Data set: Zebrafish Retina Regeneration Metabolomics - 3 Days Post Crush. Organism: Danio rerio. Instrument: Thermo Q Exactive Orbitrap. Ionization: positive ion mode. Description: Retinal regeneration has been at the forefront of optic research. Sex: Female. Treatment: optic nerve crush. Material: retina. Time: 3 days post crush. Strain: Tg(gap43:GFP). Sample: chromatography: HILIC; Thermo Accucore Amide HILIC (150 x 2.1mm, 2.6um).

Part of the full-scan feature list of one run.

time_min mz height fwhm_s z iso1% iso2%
1.18 251.185 2.7e5 62 - - -
1.18 136.105 1.7e5 4 - - -
1.20 289.150 1.2e6 26 - - -
1.20 150.055 6.0e5 6 - - -
1.21 212.118 1.8e6 10 - - -
1.21 310.135 5.2e5 18 - - -
1.21 206.067 1.8e5 34 - - -
1.23 178.086 8.3e5 26 - - -
1.23 394.109 6.2e5 14 - - -
1.23 319.284 3.7e5 28 - - -
1.25 87.726 1.9e5 15 - - -
1.25 87.727 1.8e5 9 - - -
1.25 173.107 1.8e5 17 - - -
1.27 212.118 2.5e6 6 - - -
1.27 123.079 1.8e6 17 - - -
1.27 91.866 1.6e5 10 - - -
1.28 150.055 1.3e6 5 - - -
1.28 173.081 3.7e5 9 - - -
1.28 331.002 1.6e5 16 - - -
1.30 183.194 3.1e5 15 - - -
1.30 330.227 2.6e5 13 - - -
1.32 236.078 1.4e6 13 - - -
1.32 287.163 1.1e6 21 - - -
1.32 285.134 4.2e5 21 - - -
1.32 290.158 3.9e5 19 - - -
1.32 197.209 2.9e5 31 - - -
1.32 305.268 2.4e5 12 - - -
1.32 229.235 2.1e5 21 - - -
1.32 134.080 1.5e5 31 - - -
1.32 124.097 1.5e5 18 - - -
1.34 213.121 4.7e5 20 - - -
1.34 110.071 3.3e5 10 - - -
1.34 87.728 1.9e5 6 - - -
1.34 204.158 1.9e5 8 - - -
1.34 87.728 1.7e5 10 - - -
1.35 150.077 4.7e5 14 - - -
1.35 287.100 3.2e5 15 - - -
1.35 203.091 2.0e5 9 - - -
1.35 284.178 1.9e5 12 - - -
1.35 210.185 1.7e5 10 - - -
1.35 377.232 1.6e5 10 - - -
1.37 150.055 2.8e6 5 - - -
1.37 165.147 1.6e5 18 - - -
1.37 287.124 1.6e5 9 - - -
1.39 182.190 1.9e6 28 - - -
1.39 228.232 8.8e5 23 - - -
1.39 282.191 5.7e5 21 - - -
1.39 311.098 2.8e5 14 - - -
1.41 146.071 1.6e5 10 - - -
1.42 287.142 2.2e6 19 - - -
1.42 406.187 7.0e5 25 1 24 -
1.44 273.134 4.4e5 17 - - -
1.44 399.245 2.3e5 12 - - -
1.44 358.258 2.0e5 21 - - -
1.44 212.201 1.5e5 21 - - -
1.44 314.146 1.4e5 9 - - -
1.46 192.065 6.3e5 17 1 15 18
1.46 113.035 3.1e5 22 - - -
1.46 317.075 2.7e5 18 - - -
1.46 301.119 1.7e5 21 - - -
1.46 199.095 1.5e5 22 - - -
1.48 100.076 6.6e5 6 - - -
1.48 317.160 3.7e5 25 - - -
1.48 179.970 2.9e5 18 - - -
1.48 282.119 2.0e5 9 - - -
1.48 287.118 1.5e5 8 - - -
1.49 123.100 2.3e6 13 - - -
1.49 116.032 1.8e6 18 - - -
1.49 266.125 6.5e5 14 - - -
1.49 169.076 6.4e5 14 1 15 -
1.51 86.061 2.0e5 18 - - -
1.53 295.093 1.4e6 22 - - -
1.53 250.093 9.9e5 15 1 14 -
1.53 81.026 6.2e5 4 - - -
1.53 165.048 3.9e5 26 - - -
1.53 379.248 2.6e5 16 - - -
1.53 393.285 2.6e5 13 - - -
1.53 294.083 2.1e5 13 - - -
1.53 128.071 1.7e5 23 - - -
1.55 285.123 1.7e5 20 - - -
1.55 415.211 1.5e5 15 - - -
1.55 80.948 1.4e5 17 - - -
1.56 126.101 2.6e5 25 - - -
1.56 298.096 1.8e5 17 - - -
1.56 127.070 1.5e5 36 - - -
1.58 197.094 2.7e5 8 - - -
1.58 230.248 1.8e5 34 - - -
1.60 149.117 4.1e5 8 - - -
1.60 421.259 2.3e5 19 - - -
1.60 296.097 2.2e5 22 - - -
1.62 123.079 6.2e5 8 - - -
1.62 236.099 1.8e5 21 - - -
1.63 287.142 1.3e6 20 - - -
1.63 81.026 7.0e5 7 - - -
1.63 168.102 5.2e5 38 - - -
1.63 322.076 1.8e5 45 - - -
1.63 375.129 1.4e5 23 - - -
1.65 126.066 2.4e6 40 - - -
1.65 252.109 1.2e6 41 1 11 -
1.65 100.076 8.3e5 10 - - -
